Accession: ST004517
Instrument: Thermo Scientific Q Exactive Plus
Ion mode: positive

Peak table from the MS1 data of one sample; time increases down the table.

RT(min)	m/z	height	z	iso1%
13.08	281.247	7.3e5	-	-
13.09	356.352	1.9e6	1	24
13.09	205.017	1.2e6	1	7
13.09	322.258	9.6e5	-	-
13.09	551.394	8.9e5	2	56
13.09	411.358	8.8e5	-	-
13.09	498.363	7.1e5	-	-
13.09	327.214	6.2e5	-	-
13.09	199.169	5.9e5	-	-
13.09	400.378	5.7e5	-	-
13.09	349.258	4.8e5	-	-
13.09	371.240	4.6e5	-	-
13.10	373.273	2.9e6	1	24
13.10	410.311	1.5e6	-	-
13.10	366.285	1.4e6	-	-
13.10	454.337	9.9e5	-	-
13.10	355.263	5.5e5	-	-
13.12	529.381	9.3e5	2	66
13.13	110.522	1.9e6	-	-
13.13	507.368	1.1e6	2	54
13.16	354.285	3.6e6	1	18
13.16	600.431	2.4e6	1	29
13.16	485.355	9.0e5	2	68
13.16	399.358	8.6e5	-	-
13.16	394.277	5.4e5	-	-
13.17	512.342	3.2e6	1	26
13.17	672.488	1.2e6	1	36
13.17	463.342	1.2e6	2	43
13.17	318.140	6.5e5	-	-
13.17	750.464	5.0e5	1	32
13.18	297.232	1.9e6	1	23
13.18	603.334	1.7e6	1	30
13.18	584.400	9.7e5	1	28
13.18	441.329	7.2e5	2	53
13.18	338.653	6.2e5	1	36
13.18	598.379	5.1e5	-	-
13.20	401.341	3.5e6	1	28
13.20	332.331	7.6e5	1	29
13.20	558.384	4.6e5	2	54
13.21	426.357	1.0e6	1	27
